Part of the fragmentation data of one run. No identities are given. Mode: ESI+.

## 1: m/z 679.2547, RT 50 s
164.0775: 6.84
336.1444: 6.84
337.1018: 55.81
337.1749: 5.53
338.1092: 21.31
339.1088: 8.16
365.1327: 100.00
365.1892: 9.74
365.2399: 5.00
366.1368: 30.00
367.1382: 5.00
421.0558: 5.26
465.0108: 5.00
493.5250: 5.53
521.9878: 5.00
553.0190: 5.79

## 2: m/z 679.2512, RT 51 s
107.0373: 5.36
149.0587: 4.36
223.1012: 4.76
251.0530: 3.97
255.1140: 3.77
299.0102: 3.77
335.0717: 4.56
337.1011: 63.48
338.1067: 5.55
339.1104: 3.57
353.1713: 4.56
365.0880: 4.76
365.1342: 100.00
366.1345: 21.23
367.1430: 6.15
525.2816: 3.77

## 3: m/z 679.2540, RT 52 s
143.1021: 3.43
197.0107: 3.76
235.0798: 3.43
268.0555: 3.11
283.1007: 3.59
322.0128: 3.59
336.0733: 3.76
337.1039: 44.12
338.1062: 11.60
339.1056: 2.61
339.2553: 3.11
365.1344: 100.00
365.2285: 3.59
366.1362: 33.33
367.1437: 7.51
368.1392: 3.11
488.1425: 3.27

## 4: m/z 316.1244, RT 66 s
91.0532: 4.41
105.0324: 43.38
107.0640: 4.41
118.0673: 5.95
134.0276: 5.51
141.0523: 4.41
149.0587: 100.00
150.0607: 5.51
151.0598: 8.81
157.0816: 4.18
163.0223: 5.07
177.0899: 17.63
178.0963: 4.41
233.2240: 5.29
260.0309: 4.41
273.0589: 4.85
285.0207: 4.85
316.1283: 5.07

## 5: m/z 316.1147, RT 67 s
105.0321: 29.98
106.0354: 3.98
123.0393: 5.15
147.1183: 4.45
149.0583: 100.00
150.0623: 16.63
157.0891: 5.62
177.0897: 22.72
178.0921: 7.97
183.0992: 5.39
201.0383: 6.09
216.0252: 5.15
227.0934: 4.45
255.1394: 4.45
263.2306: 4.68
274.0519: 5.15

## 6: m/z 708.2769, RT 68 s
105.0320: 6.56
182.0098: 5.41
239.0038: 5.41
312.2764: 7.12
334.3296: 5.70
365.1333: 100.00
366.1338: 16.24
367.1429: 16.53
371.0878: 5.98
380.2201: 5.70
383.0009: 6.27
420.1464: 5.70
517.4824: 5.41
538.4172: 5.41
553.1965: 5.41
650.8541: 5.70
656.0634: 5.41

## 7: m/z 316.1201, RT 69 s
105.0322: 34.59
106.0337: 3.14
144.0216: 3.46
144.0908: 3.30
149.0584: 100.00
150.0613: 10.85
157.0812: 3.30
177.0903: 19.97
178.0922: 3.30
216.1246: 5.03
238.8993: 2.99
248.9029: 2.99
251.1758: 4.40
255.0283: 2.99
276.0302: 3.78
291.0672: 2.99
297.1018: 3.14
314.1906: 3.62

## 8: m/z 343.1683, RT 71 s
105.0322: 73.00
106.0354: 11.00
114.1025: 4.60
163.0741: 100.00
164.0767: 11.60
181.0856: 4.40
183.0992: 8.20
189.1187: 4.40
211.8495: 4.60
234.0201: 4.00
241.0367: 4.20
255.0505: 4.60
258.1109: 4.20
281.2271: 4.40
283.0839: 4.20
296.0780: 4.20
327.0663: 4.80
341.2577: 6.60

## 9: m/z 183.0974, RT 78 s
95.0865: 11.62
97.9682: 31.49
105.0331: 8.26
110.0406: 8.56
123.0865: 7.95
131.9756: 7.65
133.0253: 11.32
136.0747: 7.65
137.0931: 13.15
139.0453: 8.26
141.9568: 21.72
143.9613: 8.87
153.0512: 13.76
159.9666: 14.99
165.0879: 14.06
167.0697: 10.09
181.0795: 11.62
183.0975: 100.00

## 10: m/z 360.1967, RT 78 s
105.0323: 29.49
106.0341: 4.29
124.1492: 2.20
129.0592: 2.20
163.0741: 100.00
163.8764: 2.09
164.0768: 14.75
165.0798: 3.96
185.0452: 2.20
199.0895: 2.42
223.1250: 2.09
229.1341: 2.53
277.2074: 2.09
283.0672: 2.31
321.1066: 2.31
343.0854: 2.20

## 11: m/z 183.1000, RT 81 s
91.0533: 7.12
93.0676: 7.12
97.9682: 14.50
103.9377: 6.11
113.9601: 9.42
125.0925: 7.12
127.0503: 6.36
137.0945: 7.38
138.0649: 7.38
140.9626: 6.36
141.9590: 11.96
155.1021: 11.19
159.9638: 8.40
165.0518: 9.42
165.0883: 15.27
166.0930: 13.99
181.0831: 11.45
183.0975: 100.00

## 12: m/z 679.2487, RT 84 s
138.0555: 4.46
148.8985: 7.51
163.0680: 4.93
183.1032: 4.69
283.0204: 4.93
288.1474: 4.69
337.1046: 36.62
338.1022: 11.51
339.1126: 4.69
365.1343: 100.00
366.1396: 38.72
367.1405: 12.44
368.1867: 5.87
405.9084: 4.93
420.1506: 4.69
522.6057: 5.63
569.5276: 5.40
629.1373: 5.63

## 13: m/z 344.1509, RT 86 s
105.0317: 81.15
106.0362: 10.87
125.0594: 5.07
155.0352: 5.07
163.0738: 100.00
164.0739: 12.08
165.0748: 5.80
183.0946: 32.86
184.1015: 5.07
185.0806: 14.01
191.0705: 6.28
200.0911: 6.76
215.0213: 6.28
216.1306: 4.83
217.1489: 5.31
265.1049: 5.31
267.2652: 5.07
342.2795: 5.07

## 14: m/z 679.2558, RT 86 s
105.0311: 5.42
121.0673: 4.77
193.0322: 4.34
299.9668: 4.56
302.9561: 4.34
337.1028: 47.73
338.1085: 10.19
345.1915: 4.34
353.2760: 6.07
365.1350: 100.00
366.1337: 21.91
367.1459: 11.07
384.0211: 4.99
408.0422: 5.21
457.0709: 6.51
461.4038: 5.42
491.1297: 4.34
622.0662: 5.21

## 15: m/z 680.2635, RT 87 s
161.0584: 4.68
195.9767: 4.68
252.0241: 5.32
292.1604: 4.90
328.2180: 4.04
335.8291: 4.47
337.1034: 49.15
338.1073: 14.69
365.1327: 100.00
366.1383: 26.17
367.1464: 10.85
373.9351: 4.68
389.8520: 4.04
411.0717: 5.11
515.0927: 5.96
659.5360: 4.25
660.0518: 4.04

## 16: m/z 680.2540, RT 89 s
105.0310: 5.40
291.0909: 4.32
297.1703: 5.83
337.1007: 52.49
338.1085: 14.47
339.1051: 5.62
340.1163: 4.53
365.0195: 4.75
365.1335: 100.00
366.0686: 4.75
366.1372: 29.37
367.1383: 9.72
394.8928: 4.32
403.0255: 4.97
430.9201: 4.75
495.1427: 4.32
529.0886: 6.26
560.5295: 4.32

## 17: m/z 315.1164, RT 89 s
105.0326: 36.62
106.0349: 5.54
123.0419: 5.78
149.0587: 100.00
150.0636: 13.49
177.0894: 14.22
193.9890: 6.02
209.0777: 5.30
223.0982: 4.82
223.2022: 5.78
237.0622: 6.02
273.9894: 5.06
312.3257: 5.30
313.1593: 8.19

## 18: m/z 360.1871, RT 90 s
105.0322: 39.62
106.0352: 6.81
123.0772: 3.67
129.0976: 3.49
155.0723: 3.67
163.0742: 100.00
164.0748: 10.47
165.0824: 3.84
181.0455: 4.89
232.0716: 3.32
251.1601: 3.32
299.3094: 4.19
301.0971: 3.32
322.1091: 3.84
331.2143: 3.32
343.1544: 3.84
343.1959: 3.67
345.1507: 4.36

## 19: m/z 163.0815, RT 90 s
105.0329: 100.00
124.0407: 12.93
125.9842: 26.97
126.9628: 11.80
131.0464: 12.93
139.0594: 14.61
139.9783: 11.80
143.0997: 24.16
143.9954: 11.80
145.9511: 13.48
148.9931: 15.18
149.1148: 7.87
152.0543: 11.80
155.1045: 11.24
156.0642: 12.36
160.9727: 11.24
161.0231: 14.05

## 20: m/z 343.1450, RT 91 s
105.0323: 74.07
106.0367: 11.78
123.0507: 5.78
144.0741: 5.57
163.0740: 100.00
164.0778: 14.14
165.0784: 7.71
171.0775: 5.14
183.0984: 13.49
185.0912: 6.00
222.0838: 6.00
298.0862: 4.71
298.9827: 4.71
324.8266: 4.93
326.0927: 4.50
327.0916: 4.71
340.1201: 5.57
341.1915: 4.71

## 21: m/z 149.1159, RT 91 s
99.0252: 25.70
103.0559: 17.43
105.0321: 100.00
106.0359: 35.79
106.0523: 19.27
117.0380: 25.70
117.0867: 21.11
123.0788: 18.35
124.0253: 28.45
132.0040: 24.78
132.0533: 22.95
139.0525: 23.86
147.0750: 22.03

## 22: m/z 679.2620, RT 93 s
162.0238: 4.65
257.0677: 4.31
289.0561: 3.62
318.0083: 4.31
337.1027: 64.65
338.1069: 12.41
365.1344: 100.00
366.1366: 20.69
367.1359: 7.59
377.0442: 3.96
381.1057: 3.62
405.0238: 3.96
427.1072: 3.79
443.1143: 4.14
482.1696: 4.65
531.4788: 3.96
574.1061: 3.96
659.4854: 4.65

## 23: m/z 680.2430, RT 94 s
105.0331: 3.02
283.1508: 3.49
337.1038: 49.05
338.1088: 11.43
339.1093: 3.17
365.1333: 100.00
366.1369: 10.00
367.1432: 2.86
368.3164: 3.02
373.1243: 4.28
383.3006: 3.02
400.0813: 3.33
426.2076: 3.02
481.6980: 3.17
494.9924: 3.97
532.0837: 3.33
637.1263: 3.17
659.5769: 3.33

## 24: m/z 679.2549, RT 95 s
151.0728: 3.85
168.8846: 3.85
181.0161: 3.66
243.0875: 3.48
337.1027: 46.70
338.1071: 25.10
341.2319: 3.85
361.4124: 3.66
365.1331: 100.00
366.1373: 22.16
367.1383: 4.39
370.8773: 3.85
377.1830: 4.21
381.8967: 3.48
383.0936: 4.03
587.4782: 5.31
601.5115: 4.21
676.2033: 3.85

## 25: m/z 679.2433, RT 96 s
228.9776: 4.57
243.0968: 4.78
261.0675: 4.37
291.1249: 4.16
296.1260: 4.16
302.0501: 4.16
331.0551: 4.37
337.1017: 75.49
338.1048: 16.85
364.2034: 4.99
365.1342: 100.00
366.1386: 33.47
367.1335: 6.03
368.1447: 7.07
469.0323: 4.16
563.4471: 4.78
593.1443: 4.16
659.5616: 5.20

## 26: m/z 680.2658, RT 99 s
149.0514: 5.29
211.0314: 5.04
220.0826: 5.79
235.9921: 5.04
290.9554: 5.79
293.1060: 6.80
307.0323: 5.54
337.1045: 94.19
338.1078: 21.15
339.1382: 7.06
365.1336: 100.00
366.1383: 29.47
367.1350: 5.04
390.0445: 6.05
432.9987: 5.29
508.0510: 5.04
579.4776: 5.29
662.5470: 6.05

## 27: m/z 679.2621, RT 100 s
188.0158: 5.71
266.9499: 4.79
270.0186: 4.57
334.0498: 4.57
337.1045: 73.05
338.1024: 9.81
339.1009: 7.76
365.1334: 100.00
366.1344: 38.35
367.1366: 10.96
400.0932: 5.02
417.0875: 5.48
449.9578: 4.79
494.1213: 5.25
531.0202: 5.02
565.1330: 5.25
638.0549: 5.94
644.9536: 5.48

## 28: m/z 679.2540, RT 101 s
179.0010: 4.59
249.0817: 5.31
261.1103: 4.35
305.1053: 7.49
328.1495: 4.59
332.9897: 5.55
337.1028: 56.05
338.1044: 19.08
358.0714: 5.55
365.1347: 100.00
366.1390: 40.58
367.1358: 10.87
381.2637: 4.59
580.5356: 5.55

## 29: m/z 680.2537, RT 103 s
163.0833: 2.77
229.9203: 3.19
268.0881: 2.77
286.0958: 2.77
323.0518: 2.91
337.1018: 44.19
338.1047: 9.28
339.1067: 4.99
341.0594: 3.46
365.1346: 100.00
366.1345: 16.89
367.1441: 2.49
383.3435: 2.63
399.0958: 2.63
503.0265: 2.63
562.8432: 2.77
613.1873: 2.91

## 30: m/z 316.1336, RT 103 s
105.0329: 39.40
106.0359: 13.13
137.0924: 7.06
149.0585: 100.00
150.0610: 15.09
151.0630: 5.60
152.0470: 5.11
171.1321: 5.60
177.0905: 14.36
181.1258: 5.84
194.0611: 5.35
197.0765: 5.84
200.9143: 6.32
241.0368: 6.08
274.0783: 5.60
277.2174: 4.87
286.9809: 5.11
314.1625: 8.51

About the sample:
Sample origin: Homo sapiens
Instrument: maXis
Preparation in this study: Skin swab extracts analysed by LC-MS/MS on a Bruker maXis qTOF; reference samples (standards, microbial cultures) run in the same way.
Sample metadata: material: skin swab
Study: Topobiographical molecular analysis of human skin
